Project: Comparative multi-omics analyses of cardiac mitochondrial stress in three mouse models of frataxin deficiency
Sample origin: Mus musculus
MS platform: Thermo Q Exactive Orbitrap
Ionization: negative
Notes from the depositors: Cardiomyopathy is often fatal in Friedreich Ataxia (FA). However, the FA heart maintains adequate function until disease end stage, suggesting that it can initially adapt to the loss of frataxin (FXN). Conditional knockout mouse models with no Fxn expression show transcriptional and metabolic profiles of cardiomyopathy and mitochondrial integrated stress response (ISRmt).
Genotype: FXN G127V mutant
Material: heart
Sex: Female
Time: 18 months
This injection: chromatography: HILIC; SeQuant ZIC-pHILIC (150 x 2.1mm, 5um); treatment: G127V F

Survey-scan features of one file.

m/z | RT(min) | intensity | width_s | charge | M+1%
272.125 | 6.67 | 1.8e4 | 8 | - | -
193.072 | 6.69 | 9.8e4 | 15 | - | -
228.064 | 6.69 | 4.0e4 | 14 | - | -
305.023 | 6.69 | 2.8e4 | 40 | - | -
116.043 | 6.69 | 1.7e4 | 100 | - | -
205.025 | 6.69 | 1.5e4 | 49 | - | -
97.041 | 6.69 | 1.5e4 | 24 | - | -
252.109 | 6.71 | 2.8e4 | 13 | - | -
135.056 | 6.71 | 1.8e4 | 55 | - | -
150.948 | 6.71 | 1.5e4 | 14 | - | -
486.066 | 6.73 | 2.1e4 | 8 | - | -
470.089 | 6.73 | 1.4e4 | 6 | - | -
219.977 | 6.75 | 3.8e4 | 19 | - | -
164.064 | 6.75 | 2.9e4 | 9 | - | -
171.041 | 6.75 | 1.8e4 | 103 | - | -
320.171 | 6.75 | 1.8e4 | 12 | - | -
204.000 | 6.75 | 1.8e4 | 17 | - | -
118.030 | 6.75 | 1.7e4 | 26 | - | -
328.078 | 6.75 | 1.7e4 | 8 | - | -
194.988 | 6.75 | 1.6e4 | 26 | - | -
429.050 | 6.75 | 1.5e4 | 15 | - | -
112.056 | 6.75 | 1.3e4 | 18 | - | -
322.061 | 6.78 | 7.1e4 | 14 | - | -
234.976 | 6.78 | 1.3e4 | 38 | - | -
246.075 | 6.80 | 9.7e4 | 17 | - | -
147.045 | 6.80 | 7.5e4 | 15 | - | -
306.083 | 6.80 | 5.1e4 | 13 | - | -
404.064 | 6.80 | 4.1e4 | 14 | - | -
388.086 | 6.80 | 3.2e4 | 10 | - | -
125.900 | 6.80 | 2.6e4 | 15 | - | -
222.030 | 6.80 | 2.6e4 | 13 | - | -
301.980 | 6.80 | 1.8e4 | 15 | - | -
218.999 | 6.80 | 1.6e4 | 36 | - | -
186.041 | 6.80 | 1.4e4 | 48 | - | -
254.015 | 6.82 | 4.0e4 | 20 | - | -
100.012 | 6.82 | 1.5e4 | 24 | - | -
152.071 | 6.82 | 1.3e4 | 15 | - | -
249.049 | 6.84 | 4.4e4 | 15 | - | -
242.007 | 6.84 | 2.9e4 | 33 | - | -
181.050 | 6.84 | 1.5e4 | 30 | - | -
122.072 | 6.84 | 1.4e4 | 24 | - | -
112.987 | 6.86 | 3.0e4 | 62 | - | -
175.025 | 6.86 | 1.8e4 | 84 | - | -
119.025 | 6.86 | 1.8e4 | 149 | - | -
183.077 | 6.86 | 1.7e4 | 9 | - | -
201.088 | 6.88 | 6.3e4 | 13 | - | -
163.018 | 6.90 | 6.3e4 | 14 | - | -
136.007 | 6.90 | 1.7e4 | 11 | - | -
146.082 | 6.90 | 1.6e4 | 5 | - | -
338.088 | 6.92 | 4.4e4 | 9 | - | -
103.004 | 6.92 | 3.1e4 | 23 | - | -
125.900 | 6.92 | 3.0e4 | 13 | - | -
186.077 | 6.92 | 2.3e4 | 16 | - | -
177.048 | 6.92 | 2.3e4 | 14 | - | -
344.132 | 6.94 | 8.3e4 | 17 | - | -
420.118 | 6.94 | 4.5e4 | 16 | - | -
154.037 | 6.94 | 2.7e4 | 21 | - | -
404.141 | 6.94 | 2.5e4 | 17 | - | -
257.089 | 6.94 | 2.3e4 | 16 | - | -
284.111 | 6.94 | 2.2e4 | 12 | - | -
199.049 | 6.94 | 2.0e4 | 11 | - | -
192.103 | 6.94 | 2.0e4 | 117 | - | -
193.062 | 6.94 | 1.9e4 | 79 | - | -
360.097 | 6.94 | 1.7e4 | 15 | - | -
502.122 | 6.94 | 1.6e4 | 9 | - | -
281.248 | 6.94 | 1.5e4 | 28 | - | -
218.140 | 6.96 | 1.3e5 | 14 | 1 | 14
169.098 | 6.96 | 1.1e5 | 15 | - | -
130.082 | 6.96 | 5.3e4 | 7 | - | -
668.360 | 6.96 | 4.4e4 | 10 | - | -
325.107 | 6.96 | 4.1e4 | 14 | - | -
188.093 | 6.96 | 3.4e4 | 19 | - | -
465.245 | 6.96 | 2.9e4 | 11 | - | -
670.340 | 6.96 | 2.9e4 | 9 | - | -
187.061 | 6.96 | 2.5e4 | 35 | - | -
547.248 | 6.96 | 2.4e4 | 12 | - | -
130.081 | 6.96 | 2.3e4 | 11 | - | -
752.342 | 6.96 | 2.1e4 | 9 | - | -
144.103 | 6.96 | 2.1e4 | 14 | - | -
232.046 | 6.96 | 1.8e4 | 73 | - | -
320.087 | 6.96 | 1.7e4 | 15 | - | -
144.038 | 6.96 | 1.5e4 | 66 | - | -
166.062 | 6.96 | 1.4e4 | 19 | - | -
213.124 | 6.98 | 6.7e4 | 15 | - | -
110.976 | 6.98 | 5.6e4 | 20 | - | -
304.104 | 6.98 | 3.1e4 | 6 | - | -
134.074 | 6.98 | 3.0e4 | 14 | - | -
194.046 | 6.98 | 2.3e4 | 104 | - | -
243.098 | 6.98 | 1.9e4 | 10 | - | -
119.039 | 6.98 | 1.9e4 | 91 | - | -
166.026 | 6.98 | 1.8e4 | 61 | - | -
220.119 | 6.98 | 1.8e4 | 9 | - | -
175.061 | 6.98 | 1.7e4 | 26 | - | -
140.072 | 6.98 | 1.6e4 | 47 | - | -
167.021 | 6.98 | 1.6e4 | 11 | - | -
199.097 | 6.98 | 1.6e4 | 102 | - | -
138.028 | 6.98 | 1.5e4 | 43 | - | -
293.176 | 6.98 | 1.4e4 | 15 | - | -
163.072 | 6.98 | 1.3e4 | 5 | - | -
203.046 | 6.98 | 1.3e4 | 25 | - | -
138.031 | 7.01 | 6.5e4 | 133 | - | -
137.986 | 7.01 | 6.0e4 | 23 | - | -
288.076 | 7.01 | 4.8e4 | 15 | - | -
145.062 | 7.01 | 3.7e4 | 19 | - | -
238.085 | 7.01 | 1.9e4 | 9 | - | -
157.025 | 7.01 | 1.8e4 | 70 | - | -
213.088 | 7.01 | 1.6e4 | 12 | - | -
97.041 | 7.01 | 1.5e4 | 5 | - | -
178.064 | 7.01 | 1.4e4 | 6 | - | -
141.092 | 7.01 | 1.3e4 | 15 | - | -
212.090 | 7.03 | 9.5e4 | 14 | - | -
160.061 | 7.03 | 6.8e4 | 14 | - | -
131.084 | 7.03 | 3.2e4 | 14 | - | -
137.010 | 7.03 | 2.3e4 | 135 | - | -
177.048 | 7.03 | 2.2e4 | 9 | - | -
88.012 | 7.03 | 2.1e4 | 61 | - | -
191.010 | 7.03 | 2.1e4 | 32 | - | -
183.066 | 7.03 | 1.8e4 | 29 | - | -
132.868 | 7.03 | 1.7e4 | 18 | - | -
115.023 | 7.03 | 1.7e4 | 78 | - | -
141.067 | 7.03 | 1.4e4 | 7 | - | -
109.034 | 7.03 | 1.3e4 | 12 | - | -
184.098 | 7.05 | 1.4e5 | 10 | - | -
151.007 | 7.05 | 5.9e4 | 12 | - | -
128.072 | 7.05 | 4.4e4 | 29 | - | -
215.103 | 7.05 | 3.8e4 | 11 | - | -
272.099 | 7.05 | 3.7e4 | 15 | - | -
128.040 | 7.05 | 2.2e4 | 31 | - | -
112.012 | 7.05 | 1.4e4 | 33 | - | -
144.992 | 7.07 | 1.9e4 | 63 | - | -
142.997 | 7.07 | 1.8e4 | 37 | - | -
269.212 | 7.07 | 1.5e4 | 69 | - | -
185.155 | 7.07 | 1.4e4 | 23 | - | -
125.900 | 7.09 | 2.5e4 | 14 | - | -
217.014 | 7.09 | 1.7e4 | 113 | - | -
389.290 | 7.09 | 1.7e4 | 7 | - | -
91.029 | 7.09 | 1.5e4 | 20 | - | -
238.145 | 7.11 | 1.3e5 | 24 | - | -
470.189 | 7.11 | 3.7e4 | 9 | - | -
177.048 | 7.11 | 2.0e4 | 15 | - | -
552.192 | 7.11 | 2.0e4 | 6 | - | -
163.999 | 7.11 | 1.9e4 | 334 | - | -
134.054 | 7.11 | 1.9e4 | 11 | - | -
137.940 | 7.11 | 1.7e4 | 6 | - | -
205.025 | 7.11 | 1.6e4 | 43 | - | -
269.055 | 7.13 | 2.7e4 | 19 | - | -
147.946 | 7.13 | 1.5e4 | 16 | - | -
269.249 | 7.13 | 1.4e4 | 16 | - | -
429.051 | 7.13 | 1.3e4 | 19 | - | -
170.082 | 7.15 | 1.5e4 | 7 | - | -
119.031 | 7.15 | 1.5e4 | 85 | - | -
218.094 | 7.17 | 5.1e4 | 15 | - | -
199.134 | 7.17 | 1.8e4 | 17 | - | -
131.054 | 7.17 | 1.6e4 | 17 | - | -
146.082 | 7.19 | 7.0e4 | 14 | - | -
219.101 | 7.19 | 3.4e4 | 12 | - | -
305.047 | 7.19 | 3.2e4 | 14 | - | -
384.152 | 7.19 | 2.8e4 | 10 | - | -
316.071 | 7.19 | 2.5e4 | 11 | - | -
218.999 | 7.19 | 1.4e4 | 12 | - | -
174.019 | 7.19 | 1.3e4 | 15 | - | -
300.106 | 7.21 | 1.5e5 | 12 | - | -
535.154 | 7.21 | 5.9e4 | 10 | - | -
376.092 | 7.21 | 5.5e4 | 12 | - | -
119.030 | 7.21 | 1.9e4 | 340 | - | -
239.148 | 7.21 | 1.9e4 | 21 | - | -
382.097 | 7.21 | 1.7e4 | 7 | - | -
110.044 | 7.21 | 1.4e4 | 21 | - | -
349.076 | 7.23 | 1.6e5 | 18 | - | -
486.184 | 7.23 | 7.6e4 | 10 | 1 | 16
425.063 | 7.23 | 7.1e4 | 16 | - | -
303.081 | 7.23 | 6.2e4 | 11 | - | -
330.069 | 7.23 | 5.4e4 | 15 | - | -
459.196 | 7.23 | 4.0e4 | 9 | - | -
508.165 | 7.23 | 3.3e4 | 11 | - | -
325.032 | 7.23 | 3.2e4 | 18 | - | -
300.094 | 7.23 | 2.8e4 | 11 | - | -
352.051 | 7.23 | 2.8e4 | 16 | - | -
176.056 | 7.23 | 2.4e4 | 26 | - | -
382.109 | 7.23 | 2.3e4 | 11 | - | -
393.123 | 7.23 | 1.9e4 | 6 | - | -
205.072 | 7.23 | 1.4e4 | 19 | - | -
256.077 | 7.25 | 1.0e5 | 14 | - | -
303.050 | 7.25 | 8.2e4 | 15 | - | -
268.070 | 7.25 | 4.4e4 | 15 | - | -
255.083 | 7.25 | 3.3e4 | 12 | - | -
557.136 | 7.25 | 3.0e4 | 10 | - | -
296.073 | 7.25 | 1.6e4 | 10 | - | -
152.012 | 7.25 | 1.5e4 | 20 | - | -
137.940 | 7.25 | 1.5e4 | 43 | - | -
137.967 | 7.25 | 1.4e4 | 11 | - | -
410.130 | 7.28 | 6.3e4 | 13 | - | -
202.029 | 7.28 | 3.3e4 | 11 | - | -
392.120 | 7.30 | 8.0e4 | 15 | - | -
276.062 | 7.30 | 4.3e4 | 14 | - | -
431.079 | 7.30 | 3.7e4 | 16 | - | -
409.085 | 7.30 | 3.4e4 | 15 | - | -
304.062 | 7.30 | 3.2e4 | 8 | - | -
507.065 | 7.30 | 2.9e4 | 16 | - | -
120.996 | 7.30 | 2.3e4 | 11 | - | -
350.080 | 7.30 | 2.1e4 | 15 | - | -
108.997 | 7.30 | 2.1e4 | 29 | - | -
458.096 | 7.30 | 2.0e4 | 10 | - | -
514.215 | 7.30 | 1.9e4 | 9 | - | -
128.039 | 7.30 | 1.7e4 | 23 | - | -
118.030 | 7.30 | 1.3e4 | 6 | - | -
281.248 | 7.30 | 1.3e4 | 22 | - | -
302.065 | 7.32 | 9.4e4 | 9 | - | -
191.035 | 7.32 | 2.0e4 | 134 | - | -
130.060 | 7.32 | 1.7e4 | 43 | - | -
84.951 | 7.34 | 8.4e4 | 20 | - | -
109.008 | 7.34 | 2.7e4 | 45 | - | -
153.067 | 7.34 | 1.8e4 | 47 | - | -
191.079 | 7.34 | 1.7e4 | 9 | - | -
128.040 | 7.34 | 1.7e4 | 27 | - | -
213.186 | 7.34 | 1.3e4 | 19 | - | -
177.047 | 7.36 | 2.1e4 | 42 | - | -
219.014 | 7.36 | 1.9e4 | 62 | - | -
212.090 | 7.38 | 4.1e4 | 14 | - | -
169.929 | 7.38 | 3.4e4 | 19 | - | -
246.135 | 7.38 | 2.5e4 | 14 | - | -
288.076 | 7.38 | 2.4e4 | 11 | - | -
202.145 | 7.38 | 1.9e4 | 9 | - | -
177.034 | 7.38 | 1.8e4 | 143 | - | -
185.043 | 7.40 | 3.2e4 | 11 | - | -
388.159 | 7.40 | 2.0e4 | 13 | - | -
140.913 | 7.40 | 1.9e4 | 10 | - | -
261.029 | 7.40 | 1.5e4 | 9 | - | -
147.066 | 7.42 | 3.4e4 | 15 | - | -
179.014 | 7.42 | 1.9e4 | 105 | - | -
144.981 | 7.42 | 1.8e4 | 24 | - | -
213.065 | 7.42 | 1.5e4 | 10 | - | -
131.084 | 7.42 | 1.4e4 | 9 | - | -
146.054 | 7.42 | 1.3e4 | 9 | - | -
146.908 | 7.42 | 1.3e4 | 14 | - | -
167.932 | 7.44 | 1.1e5 | 18 | - | -
142.998 | 7.44 | 1.1e5 | 10 | - | -
149.989 | 7.44 | 5.2e4 | 97 | - | -
177.088 | 7.44 | 3.9e4 | 17 | - | -
187.010 | 7.44 | 3.7e4 | 138 | - | -
276.978 | 7.44 | 3.5e4 | 18 | - | -
109.000 | 7.44 | 3.4e4 | 36 | - | -
170.833 | 7.44 | 2.0e4 | 21 | - | -
190.895 | 7.44 | 1.4e4 | 9 | - | -
196.025 | 7.44 | 1.3e4 | 8 | - | -
274.981 | 7.47 | 1.2e5 | 17 | - | -
256.970 | 7.47 | 5.1e4 | 18 | - | -
181.009 | 7.47 | 2.8e4 | 51 | - | -
125.900 | 7.47 | 2.7e4 | 17 | - | -
121.050 | 7.47 | 1.8e4 | 13 | - | -
188.897 | 7.47 | 1.7e4 | 12 | - | -
206.046 | 7.47 | 1.7e4 | 73 | - | -
157.033 | 7.47 | 1.5e4 | 9 | - | -
204.000 | 7.49 | 2.0e4 | 32 | - | -
258.967 | 7.49 | 1.7e4 | 15 | - | -
217.014 | 7.49 | 1.5e4 | 9 | - | -
115.023 | 7.49 | 1.5e4 | 15 | - | -
181.072 | 7.51 | 3.1e4 | 18 | - | -
136.891 | 7.51 | 3.0e4 | 46 | - | -
523.020 | 7.51 | 2.4e4 | 19 | - | -
128.018 | 7.51 | 1.8e4 | 9 | - | -
141.012 | 7.51 | 1.6e4 | 14 | - | -
256.996 | 7.53 | 3.8e4 | 27 | - | -
203.029 | 7.53 | 2.5e4 | 42 | - | -
246.981 | 7.53 | 2.0e4 | 22 | - | -
150.948 | 7.53 | 1.4e4 | 10 | - | -
127.001 | 7.55 | 9.2e4 | 270 | - | -
176.981 | 7.55 | 5.1e4 | 53 | - | -
132.982 | 7.55 | 5.1e4 | 36 | - | -
196.061 | 7.55 | 3.6e4 | 18 | - | -
250.996 | 7.55 | 2.5e4 | 10 | - | -
125.900 | 7.55 | 2.3e4 | 14 | - | -
127.076 | 7.55 | 1.5e4 | 10 | - | -
138.028 | 7.55 | 1.3e4 | 31 | - | -
241.035 | 7.55 | 1.2e4 | 14 | - | -
142.020 | 7.57 | 1.3e5 | 307 | - | -
175.025 | 7.57 | 2.7e4 | 27 | - | -
187.072 | 7.57 | 1.6e4 | 13 | - | -
144.992 | 7.57 | 1.5e4 | 18 | - | -
130.060 | 7.57 | 1.5e4 | 9 | - | -
463.012 | 7.59 | 3.0e4 | 34 | - | -
248.021 | 7.59 | 2.3e4 | 8 | - | -
190.072 | 7.59 | 1.6e4 | 12 | - | -
283.028 | 7.62 | 1.4e5 | 38 | 1 | 13
381.009 | 7.62 | 8.7e4 | 24 | - | -
359.015 | 7.62 | 7.9e4 | 35 | 1 | 23
374.992 | 7.62 | 7.6e4 | 27 | - | -
365.031 | 7.62 | 4.9e4 | 23 | - | -
441.018 | 7.62 | 4.9e4 | 22 | - | -
194.955 | 7.62 | 3.4e4 | 53 | - | -
258.984 | 7.62 | 2.4e4 | 21 | - | -
356.965 | 7.62 | 2.0e4 | 23 | - | -
236.992 | 7.62 | 1.8e4 | 36 | - | -
185.154 | 7.62 | 1.5e4 | 15 | - | -
234.976 | 7.62 | 1.4e4 | 17 | - | -
223.020 | 7.64 | 8.0e4 | 43 | - | -
456.995 | 7.64 | 4.3e4 | 23 | - | -
274.962 | 7.64 | 3.7e4 | 49 | - | -
219.007 | 7.64 | 3.0e4 | 58 | - | -
538.998 | 7.64 | 2.1e4 | 15 | - | -
144.038 | 7.64 | 1.5e4 | 43 | - | -
147.946 | 7.64 | 1.4e4 | 31 | - | -
182.054 | 7.66 | 1.6e4 | 14 | - | -
143.021 | 7.68 | 3.1e4 | 165 | - | -
177.048 | 7.68 | 2.3e4 | 32 | - | -
261.029 | 7.70 | 6.3e4 | 14 | - | -
443.074 | 7.70 | 1.7e4 | 9 | - | -
261.041 | 7.70 | 1.7e4 | 10 | - | -
162.077 | 7.70 | 1.6e4 | 31 | - | -
244.985 | 7.70 | 1.6e4 | 14 | - | -
202.026 | 7.72 | 1.3e5 | 119 | - | -
185.043 | 7.72 | 9.5e4 | 14 | - | -
285.086 | 7.72 | 6.3e4 | 17 | - | -
220.996 | 7.72 | 5.2e4 | 118 | - | -
226.057 | 7.72 | 4.0e4 | 14 | - | -
305.023 | 7.72 | 2.9e4 | 34 | - | -
215.073 | 7.72 | 2.1e4 | 5 | - | -
367.089 | 7.72 | 1.6e4 | 10 | - | -
345.094 | 7.72 | 1.5e4 | 9 | - | -
278.055 | 7.74 | 5.2e4 | 13 | - | -
361.072 | 7.74 | 3.3e4 | 15 | - | -
245.052 | 7.74 | 2.6e4 | 15 | - | -
267.108 | 7.74 | 2.4e4 | 8 | - | -
237.008 | 7.74 | 2.3e4 | 33 | - | -
280.052 | 7.74 | 1.9e4 | 10 | - | -
263.015 | 7.74 | 1.5e4 | 11 | - | -
148.023 | 7.74 | 1.4e4 | 11 | - | -
448.044 | 7.74 | 1.4e4 | 10 | - | -
302.099 | 7.77 | 9.9e4 | 15 | - | -
209.067 | 7.77 | 6.2e4 | 17 | - | -
470.039 | 7.77 | 2.5e4 | 11 | - | -
239.140 | 7.77 | 2.3e4 | 25 | - | -
192.088 | 7.77 | 2.0e4 | 13 | - | -
391.129 | 7.77 | 1.6e4 | 6 | - | -
100.012 | 7.77 | 1.5e4 | 49 | - | -
292.053 | 7.77 | 1.3e4 | 8 | - | -
230.047 | 7.79 | 1.4e5 | 14 | - | -
190.036 | 7.79 | 1.4e5 | 60 | - | -
306.033 | 7.79 | 1.1e5 | 14 | - | -
112.988 | 7.79 | 1.0e5 | 37 | - | -
290.055 | 7.79 | 8.0e4 | 14 | - | -
312.112 | 7.79 | 6.2e4 | 10 | - | -
233.022 | 7.79 | 4.4e4 | 15 | - | -
109.001 | 7.79 | 2.3e4 | 28 | - | -
125.900 | 7.79 | 2.2e4 | 17 | - | -
322.060 | 7.79 | 2.2e4 | 10 | - | -
83.014 | 7.79 | 2.0e4 | 48 | - | -
454.061 | 7.79 | 2.0e4 | 10 | - | -
119.039 | 7.79 | 1.9e4 | 23 | - | -
319.077 | 7.79 | 1.6e4 | 8 | - | -
372.058 | 7.81 | 4.1e4 | 15 | - | -
282.119 | 7.81 | 3.7e4 | 13 | - | -
200.020 | 7.81 | 2.9e4 | 33 | - | -
340.070 | 7.81 | 2.6e4 | 9 | - | -
218.999 | 7.81 | 2.0e4 | 36 | - | -
137.967 | 7.81 | 1.9e4 | 23 | - | -
112.012 | 7.81 | 1.6e4 | 40 | - | -
103.045 | 7.81 | 1.5e4 | 10 | - | -
242.007 | 7.81 | 1.4e4 | 8 | - | -
112.056 | 7.81 | 1.3e4 | 23 | - | -
103.044 | 7.83 | 5.0e4 | 10 | - | -
234.033 | 7.83 | 3.1e4 | 47 | - | -
206.002 | 7.83 | 2.8e4 | 14 | - | -
371.149 | 7.83 | 2.5e4 | 10 | - | -
76.012 | 7.83 | 1.8e4 | 23 | - | -
154.062 | 7.83 | 1.8e4 | 17 | - | -
165.077 | 7.83 | 1.5e4 | 11 | - | -
138.002 | 7.83 | 1.4e4 | 10 | - | -
388.036 | 7.85 | 6.9e4 | 14 | - | -
312.050 | 7.85 | 2.1e4 | 9 | - | -
149.043 | 7.85 | 2.1e4 | 5 | - | -
144.045 | 7.85 | 1.9e4 | 78 | - | -
231.050 | 7.85 | 1.7e4 | 18 | - | -
464.022 | 7.85 | 1.7e4 | 10 | - | -
264.022 | 7.85 | 1.6e4 | 8 | - | -
246.981 | 7.85 | 1.4e4 | 9 | - | -
256.019 | 7.87 | 2.7e4 | 22 | - | -
229.000 | 7.87 | 2.5e4 | 19 | - | -
119.039 | 7.87 | 1.8e4 | 8 | - | -
148.049 | 7.87 | 1.5e4 | 10 | - | -
292.031 | 7.89 | 4.2e4 | 32 | - | -
163.999 | 7.89 | 1.8e4 | 6 | - | -
130.014 | 7.91 | 2.3e4 | 165 | - | -
405.003 | 7.91 | 1.9e4 | 10 | - | -
175.051 | 7.91 | 1.9e4 | 144 | - | -
150.042 | 7.93 | 2.7e4 | 22 | - | -
208.061 | 7.93 | 2.5e4 | 136 | - | -
125.900 | 7.93 | 2.5e4 | 11 | - | -
232.037 | 7.93 | 2.3e4 | 6 | - | -
174.041 | 7.93 | 2.1e4 | 153 | - | -
144.981 | 7.93 | 1.7e4 | 14 | - | -
356.965 | 7.93 | 1.7e4 | 13 | - | -
262.048 | 7.95 | 3.1e4 | 18 | - | -
281.081 | 7.95 | 2.9e4 | 7 | - | -
411.019 | 7.95 | 2.4e4 | 6 | - | -
419.035 | 7.95 | 2.3e4 | 9 | - | -
125.044 | 7.95 | 1.6e4 | 53 | - | -
312.130 | 7.98 | 2.7e4 | 7 | - | -
187.001 | 7.98 | 1.9e4 | 23 | - | -
135.031 | 8.00 | 6.0e4 | 5 | - | -
